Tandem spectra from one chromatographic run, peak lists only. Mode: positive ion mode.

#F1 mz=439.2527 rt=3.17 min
strong (>30%): 233.077
medium (5-30%): 437.124 283.027 188.102 177.110 166.090 144.078 133.084 89.058
weak (<5%): 334.094 254.148 232.131 230.072 210.119

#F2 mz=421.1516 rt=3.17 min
strong (>30%): 421.152 247.083 211.093 149.058
medium (5-30%): 282.086 229.074 215.020 212.100 199.063 197.010 187.058 167.067 150.061 105.030

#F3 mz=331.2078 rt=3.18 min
strong (>30%): 331.208 149.059
medium (5-30%): 329.195 105.033
weak (<5%): 316.135 278.141 267.062 228.100 228.028 219.175 215.025 150.064 123.120 123.081

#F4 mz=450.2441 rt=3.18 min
strong (>30%): 450.242
medium (5-30%): 448.232 447.732 439.251 348.104 347.015 296.086 233.077 133.085 89.058 87.040
weak (<5%): 249.142 240.100 188.103

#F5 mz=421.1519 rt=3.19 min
strong (>30%): 421.154 247.084 229.073 211.098 149.059
medium (5-30%): 370.100 324.036 249.086 233.075 217.078 212.072 197.015 150.051 105.031

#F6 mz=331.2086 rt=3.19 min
strong (>30%): 331.209 149.059
medium (5-30%): 329.192 105.031
weak (<5%): 285.062 256.114 238.108 232.066 230.070 189.042 179.002 167.142 150.060 102.092

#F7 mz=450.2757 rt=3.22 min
strong (>30%): 221.136 199.127 177.112 133.084 124.079 89.058
medium (5-30%): 284.103 265.164 239.129 233.077 155.098 146.092 102.067 80.055

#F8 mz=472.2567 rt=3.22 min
strong (>30%): 472.258
medium (5-30%): 470.256 469.248 461.267 265.143 261.106 233.079 232.131 133.083 89.058
weak (<5%): 469.750 462.261 385.673 219.125

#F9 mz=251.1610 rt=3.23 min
strong (>30%): 251.161
weak (<5%): 247.082 245.098 238.084 225.055 215.023 191.148 191.078 180.008 152.028 141.064 125.100 113.019 105.023

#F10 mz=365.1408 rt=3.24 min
strong (>30%): 357.673 339.221 337.213 282.085 251.145 243.107 225.111 223.023 216.132 213.081 191.045 178.986 150.090 143.088

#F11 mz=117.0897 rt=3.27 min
strong (>30%): 117.089 89.058
medium (5-30%): 87.041 81.070 75.043

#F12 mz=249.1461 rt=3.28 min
strong (>30%): 249.145
medium (5-30%): 215.023 191.061 190.091 177.035 160.994 133.101 132.040 105.034 95.050 93.070 77.036
weak (<5%): 180.101 140.059

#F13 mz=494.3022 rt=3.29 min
strong (>30%): 177.111 133.084 89.058
medium (5-30%): 243.154 239.149 221.137 215.025 199.125 175.104 155.099 146.091 102.066 87.041 80.053

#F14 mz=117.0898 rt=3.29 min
strong (>30%): 117.089
medium (5-30%): 89.058 87.043
weak (<5%): 102.940 97.061 83.045

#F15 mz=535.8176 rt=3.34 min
strong (>30%): 527.805 527.311 210.117 188.100 177.111 134.089 133.084 89.057
medium (5-30%): 337.100 327.092 276.152 232.133 166.089 144.074

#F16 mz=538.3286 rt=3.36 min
strong (>30%): 221.139 199.128 177.111 133.085 89.058 87.043
medium (5-30%): 243.152 233.081 219.120 175.098 155.100 146.095 124.081 102.067

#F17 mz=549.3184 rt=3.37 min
strong (>30%): 337.103
medium (5-30%): 338.107 254.143 233.077 232.125 221.137 188.102 177.109 166.090 133.085 89.058 87.042
weak (<5%): 549.324 144.077

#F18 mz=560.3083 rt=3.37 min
strong (>30%): 560.309
medium (5-30%): 558.327 557.816 557.303 549.819 549.329 337.105 177.111 89.057
weak (<5%): 276.155 232.129 210.120 144.077 133.082

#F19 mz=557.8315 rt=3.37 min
strong (>30%): 557.826 549.823 549.321 276.159 232.132 133.082 89.058
medium (5-30%): 298.167 247.087 221.139 188.106 177.112 155.098 134.089

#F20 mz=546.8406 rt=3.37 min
strong (>30%): 337.104
medium (5-30%): 338.107 233.079 188.103 177.111 133.085 89.058
weak (<5%): 243.154 233.109 221.142 210.116 166.089 131.071 107.071

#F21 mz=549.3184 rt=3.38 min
strong (>30%): 337.104
medium (5-30%): 338.107 233.079 210.116 177.113 133.084 89.058
weak (<5%): 338.052 283.172 243.147 232.132 221.139 166.088 134.088

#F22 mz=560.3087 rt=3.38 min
strong (>30%): 560.314
medium (5-30%): 558.339 557.833 557.300 550.325 549.817 549.316 337.109 166.089 144.076
weak (<5%): 365.032 254.143 210.118 117.088

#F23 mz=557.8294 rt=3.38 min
strong (>30%): 557.835 549.321 547.333 221.144 210.116 177.115 166.094 133.084 89.057
medium (5-30%): 549.809 407.060 353.216 275.083 144.076

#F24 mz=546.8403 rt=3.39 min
strong (>30%): 337.105
medium (5-30%): 338.109 233.082 221.143 177.114 133.085 89.057
weak (<5%): 285.060 233.121 232.132 188.103 175.098 144.077 113.060

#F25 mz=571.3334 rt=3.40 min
strong (>30%): 365.134 188.103 177.107 133.085 89.058
medium (5-30%): 571.330 285.067 276.157 254.144 232.128 230.146 221.138 210.120 166.089

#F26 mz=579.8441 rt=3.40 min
strong (>30%): 579.846 571.335 337.105 210.116 133.083 89.059
medium (5-30%): 572.340 571.826 568.843 276.154 268.082 267.154 199.122 177.111

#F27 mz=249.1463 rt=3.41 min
strong (>30%): 249.145
weak (<5%): 237.128 232.136 229.126 229.095 224.925 169.126 163.106 155.099 150.065 145.102 121.062 106.026 95.012

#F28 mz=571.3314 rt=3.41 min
strong (>30%): 365.136 337.099 276.160 254.144 221.135 210.114 177.111 133.084 89.058
medium (5-30%): 571.329 560.334 243.087 199.129 166.088

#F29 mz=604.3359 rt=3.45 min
strong (>30%): 604.333
medium (5-30%): 602.362 601.861 593.348 289.103 188.102 177.109 133.085
weak (<5%): 337.103 276.155 232.129 221.131 210.113 89.057

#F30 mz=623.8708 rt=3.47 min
strong (>30%): 623.870 622.028 615.361 337.112 276.152 177.113 89.058
medium (5-30%): 615.873 612.893 540.006 468.255 232.130 221.140 133.089

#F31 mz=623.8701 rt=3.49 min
strong (>30%): 623.879 622.030 133.084 89.057 87.042
medium (5-30%): 621.914 621.368 468.262 344.176 337.099 307.165 221.137 177.110 102.067

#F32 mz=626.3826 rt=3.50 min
strong (>30%): 624.374 243.151 221.132 199.128 177.110 155.099 133.084 89.057
medium (5-30%): 624.870 337.104 265.164 168.113 124.080 111.073

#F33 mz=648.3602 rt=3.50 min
strong (>30%): 648.361 337.104
medium (5-30%): 646.380 645.883 338.104
weak (<5%): 645.355 637.382 365.124 335.182 221.148 188.095 149.060 144.080 133.084

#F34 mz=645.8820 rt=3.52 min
strong (>30%): 645.887 337.105 133.087 89.059
medium (5-30%): 643.904 639.621 637.879 563.697 335.186 288.189 253.084 243.139 177.114 138.061

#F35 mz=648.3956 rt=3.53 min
strong (>30%): 337.103
medium (5-30%): 338.107 221.135 177.111 133.086 89.057
weak (<5%): 337.196 335.190 315.115 265.175 243.151 157.080 149.058 83.046

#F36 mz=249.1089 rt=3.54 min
strong (>30%): 249.108
medium (5-30%): 227.094 215.024 123.119 111.043 95.087
weak (<5%): 238.042 219.103 197.044 197.014 192.092 173.119 173.054 161.098

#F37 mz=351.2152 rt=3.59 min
strong (>30%): 351.213
medium (5-30%): 349.195 349.164
weak (<5%): 335.179 334.203 333.093 327.051 314.062 312.042 248.061 243.095 233.086 221.079 163.062

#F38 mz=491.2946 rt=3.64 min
strong (>30%): 177.112 155.099 133.084 89.059
medium (5-30%): 491.296 489.246 334.097 283.040 235.782 221.141 124.079 102.059 87.042 80.050

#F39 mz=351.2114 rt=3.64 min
strong (>30%): 351.213
medium (5-30%): 349.198 349.163
weak (<5%): 333.218 333.158 330.061 285.078 268.126 233.079 222.883 211.130 165.093 141.129 137.095

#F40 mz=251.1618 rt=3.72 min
strong (>30%): 251.164
medium (5-30%): 246.118 217.027 202.109 194.090 155.110 148.817 141.049 136.117 133.028 123.109 113.094 109.098 97.068

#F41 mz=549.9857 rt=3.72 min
strong (>30%): 337.104
medium (5-30%): 338.107 233.079 199.124 177.112 133.086 89.059
weak (<5%): 548.309 337.031 317.135 251.164 186.121 146.092 102.067

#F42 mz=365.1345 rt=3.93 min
strong (>30%): 365.136
medium (5-30%): 323.085 258.102 244.084
weak (<5%): 363.218 313.091 308.183 285.080 267.072 215.021 202.107 195.116 145.094 97.023

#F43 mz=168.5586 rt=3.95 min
strong (>30%): 166.056 105.032
medium (5-30%): 164.975 157.050 151.095 151.026 141.093 133.014 121.098 116.997 115.003 104.985 95.048 77.037

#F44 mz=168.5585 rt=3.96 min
strong (>30%): 166.054 157.051 105.031
medium (5-30%): 151.027 147.034 133.011 131.000 130.979 115.004 112.993 110.974 107.084 106.031
weak (<5%): 166.024

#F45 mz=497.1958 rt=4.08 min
strong (>30%): 497.203 261.111
medium (5-30%): 495.317 437.175 262.112 259.093
weak (<5%): 495.117 378.167 341.142 317.136 303.079 267.056 175.115 157.102

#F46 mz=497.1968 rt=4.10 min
strong (>30%): 497.200 261.109
medium (5-30%): 437.174 377.155 317.133 262.115 259.093 149.063 117.068
weak (<5%): 459.211 271.172 253.945 235.132 135.081

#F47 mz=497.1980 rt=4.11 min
strong (>30%): 497.199 261.110 259.092
medium (5-30%): 438.179 437.178 377.155 262.113 175.114 131.084 117.067 95.048
weak (<5%): 375.013 197.017 133.101

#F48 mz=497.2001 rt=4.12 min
strong (>30%): 497.199 261.108 259.093
medium (5-30%): 437.179 377.156 262.118 260.097 175.110 117.068
weak (<5%): 495.220 494.334 438.172 151.983 121.064

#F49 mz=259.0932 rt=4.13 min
strong (>30%): 259.093
weak (<5%): 105.032

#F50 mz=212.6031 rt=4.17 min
strong (>30%): 149.058 105.032
medium (5-30%): 211.089 185.040 154.125 150.062 106.033
weak (<5%): 197.011 171.034 141.960 137.098 108.085 86.067 81.035

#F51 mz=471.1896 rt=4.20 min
strong (>30%): 471.190 261.112 245.068 233.078
medium (5-30%): 319.107 301.096 263.079 262.115 261.040 241.076 231.138 227.124 227.059 209.048

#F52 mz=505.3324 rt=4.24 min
strong (>30%): 505.330
medium (5-30%): 293.168 108.889
weak (<5%): 503.287 496.348 353.166 285.175 275.160 261.118 227.120 177.057 118.920 117.074 97.104

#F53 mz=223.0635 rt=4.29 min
strong (>30%): 223.065 209.007 193.103 190.998
medium (5-30%): 210.082 210.015 207.140 207.039 200.967 182.082 153.099 140.048 137.010 98.986

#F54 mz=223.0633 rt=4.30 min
strong (>30%): 223.061
medium (5-30%): 219.106 215.024 207.026 202.101 200.083 191.003 167.057 155.106 139.007 109.065 105.068 105.041 85.100

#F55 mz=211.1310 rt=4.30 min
strong (>30%): 211.134 149.058
medium (5-30%): 193.122 175.107 137.105 131.087 106.035 105.031 95.085 79.052
weak (<5%): 197.020 193.153 158.087 122.063

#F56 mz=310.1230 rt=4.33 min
strong (>30%): 166.954 116.014
medium (5-30%): 310.122 293.208 291.194 275.203 254.060 223.016 198.000 184.966 139.109 118.031 100.020
weak (<5%): 195.140

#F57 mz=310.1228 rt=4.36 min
strong (>30%): 310.123 166.956 116.015
medium (5-30%): 293.212 291.195 279.081 254.059 223.019 197.997 189.109 184.965 181.124 118.030 100.019

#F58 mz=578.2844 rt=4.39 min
strong (>30%): 338.106 337.105 261.109
medium (5-30%): 523.223 441.216 366.139 365.135 337.048 262.104 201.134 143.083 95.047
weak (<5%): 463.208 343.152

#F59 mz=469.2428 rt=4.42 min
strong (>30%): 261.108 233.080
medium (5-30%): 467.244 467.215 457.094 449.291 381.101 351.229 311.702 296.102 262.108 227.056 145.852 142.947

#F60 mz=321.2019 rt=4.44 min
strong (>30%): 321.199
medium (5-30%): 319.186 319.147 301.158 286.189 229.083 217.070 197.106 172.043 155.113 135.074 128.064 109.101 105.031

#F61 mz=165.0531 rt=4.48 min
strong (>30%): 165.054
medium (5-30%): 148.082 143.999 143.052 121.027 106.035 102.970
weak (<5%): 163.024 125.981 105.028 84.958

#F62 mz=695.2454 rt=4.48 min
strong (>30%): 365.134 353.101
medium (5-30%): 693.416 472.982 431.207 385.177 371.058 366.141 354.105 337.098 337.007 269.129 227.025 199.826

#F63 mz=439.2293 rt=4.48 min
strong (>30%): 439.228
medium (5-30%): 437.251 437.189 436.817 401.272 365.014 347.096 332.190 315.091 293.146 267.127 251.125 169.022 122.030

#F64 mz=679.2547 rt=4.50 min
strong (>30%): 366.139 365.135 337.103
medium (5-30%): 366.088 353.098 338.109
weak (<5%): 518.046 387.184 367.142 365.202 364.791 354.126 351.213 237.129

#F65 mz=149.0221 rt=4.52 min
strong (>30%): 149.022
medium (5-30%): 121.029 105.031
weak (<5%): 129.975 122.032 121.003 93.033

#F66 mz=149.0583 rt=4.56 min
strong (>30%): 149.058
medium (5-30%): 105.031
weak (<5%): 136.002 121.101 121.062 121.035 121.010 106.026 105.070

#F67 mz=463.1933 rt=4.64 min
strong (>30%): 463.195
medium (5-30%): 347.110
weak (<5%): 461.276 362.267 342.131 336.417 330.152 310.081 274.091 260.158 219.170 152.073 111.083 94.035

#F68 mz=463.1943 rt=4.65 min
strong (>30%): 463.193
medium (5-30%): 362.269 233.080
weak (<5%): 444.184 426.222 348.109 347.109 313.120 306.208 266.175 220.178 219.176 210.198 208.147

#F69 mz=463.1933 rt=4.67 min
strong (>30%): 463.193
weak (<5%): 461.353 441.679 416.714 370.069 362.270 355.240 347.112 261.176 261.106 219.176 163.075 142.063 95.083

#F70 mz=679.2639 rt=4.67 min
strong (>30%): 365.135 337.105
medium (5-30%): 366.145 339.108 338.108
weak (<5%): 677.395 367.157 341.990 337.058 243.106 149.062 137.099 129.069 83.044

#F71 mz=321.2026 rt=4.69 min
strong (>30%): 321.199 319.184
medium (5-30%): 277.085 273.730 261.072 248.017 223.180 205.018 182.106 181.067 175.037 160.968 145.119 135.044

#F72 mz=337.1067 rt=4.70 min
strong (>30%): 337.104
medium (5-30%): 335.217
weak (<5%): 335.176 335.133 320.190 317.196 307.001 269.138 266.042 243.070 180.103 158.063 139.111 93.067

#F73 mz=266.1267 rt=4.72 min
strong (>30%): 238.091 210.062 182.030 163.005 154.001
medium (5-30%): 219.054 215.020 207.054 201.043 191.036 146.095 145.083 142.080 128.983

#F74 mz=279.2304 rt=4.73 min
strong (>30%): 279.229
medium (5-30%): 277.212 277.171 240.105 165.107 153.126 151.154 133.088 127.110 121.099 113.096 107.086 95.084 83.047

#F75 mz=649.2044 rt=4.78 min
strong (>30%): 337.104
medium (5-30%): 338.108 336.093 335.088
weak (<5%): 339.107 337.012 335.216

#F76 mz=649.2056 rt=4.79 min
strong (>30%): 337.104
medium (5-30%): 338.108 335.087
weak (<5%): 337.228 335.213 149.061

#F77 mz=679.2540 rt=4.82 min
strong (>30%): 365.135 337.102
medium (5-30%): 366.137 339.112 338.113
weak (<5%): 677.378 676.414 568.263 401.157 337.046 335.218 309.994 243.099 204.088

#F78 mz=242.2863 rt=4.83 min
strong (>30%): 242.285
medium (5-30%): 221.120 218.074 211.976 203.095 189.113 184.092 181.122 174.063 162.055 160.991 151.048 118.918 85.100

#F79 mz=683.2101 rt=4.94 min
strong (>30%): 369.094 337.105
medium (5-30%): 681.348 680.462 679.465 370.101 366.141 365.138 338.109 337.237 335.214 217.046 149.060
weak (<5%): 81.031

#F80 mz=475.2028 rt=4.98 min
strong (>30%): 475.203 163.074 149.059
medium (5-30%): 472.278 435.215 355.162 275.136 269.048 261.112 239.128 233.072 177.009 164.077 149.022

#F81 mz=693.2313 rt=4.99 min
strong (>30%): 365.132 337.106
medium (5-30%): 558.657 457.183 383.062 381.139 381.102 379.110 338.100 336.362 335.218 262.110 229.130 131.081

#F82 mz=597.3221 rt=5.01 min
strong (>30%): 595.351 409.217 227.135
medium (5-30%): 583.926 582.975 535.684 410.211 365.963 356.684 337.112 310.227 305.142 166.092 136.929

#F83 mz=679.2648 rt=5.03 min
strong (>30%): 366.139 365.136 337.104
weak (<5%): 677.416 647.184 459.777 438.209 425.217 359.214 339.114 338.109 335.244 335.213 223.799

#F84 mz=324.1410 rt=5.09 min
strong (>30%): 324.137 277.144 155.030 123.112
medium (5-30%): 309.238 303.035 300.187 256.173 213.089 197.086 189.108 157.009 133.031 87.041

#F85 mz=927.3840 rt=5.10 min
strong (>30%): 927.387
medium (5-30%): 924.018 923.016 868.367 867.354 808.342 807.334 747.316 687.305 627.273 567.263 365.215 169.099
weak (<5%): 425.226

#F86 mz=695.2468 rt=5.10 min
strong (>30%): 382.135 381.130
medium (5-30%): 338.104 337.103
weak (<5%): 693.328 636.437 486.986 433.131 389.195 383.140 381.061 371.220 335.222 333.216

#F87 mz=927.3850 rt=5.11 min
strong (>30%): 927.387
medium (5-30%): 924.018 923.011 868.368 867.363 807.339 747.312 627.283
weak (<5%): 809.355 808.332 567.254 507.249 365.209 181.097

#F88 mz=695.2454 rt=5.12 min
strong (>30%): 381.132
medium (5-30%): 382.135 337.102 335.215
weak (<5%): 383.138 382.085 381.042 338.095 207.097

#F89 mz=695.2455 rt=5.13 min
strong (>30%): 381.130
medium (5-30%): 382.133 337.103 335.216
weak (<5%): 693.438 693.374 693.329 380.158 365.130 351.164

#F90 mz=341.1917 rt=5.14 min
strong (>30%): 341.192 163.074 105.032
medium (5-30%): 339.241 339.119 338.932 279.104 215.057 207.096 85.025
weak (<5%): 263.197 247.088 115.057 81.068

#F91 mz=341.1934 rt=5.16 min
strong (>30%): 341.192 163.075
medium (5-30%): 339.107 105.032
weak (<5%): 339.170 338.105 317.198 313.113 305.215 287.164 169.124 167.110 164.072 121.099

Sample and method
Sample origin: Homo sapiens
Instrument: maXis
Preparation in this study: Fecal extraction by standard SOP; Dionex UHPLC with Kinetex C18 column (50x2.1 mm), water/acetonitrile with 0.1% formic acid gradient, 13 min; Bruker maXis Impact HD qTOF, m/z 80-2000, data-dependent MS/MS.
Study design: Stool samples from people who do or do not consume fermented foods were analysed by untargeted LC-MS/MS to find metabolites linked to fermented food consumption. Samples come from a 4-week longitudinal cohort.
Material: feces
Dataset: Danone fermentation study
Keywords: fecal, fermentation, fermented foods
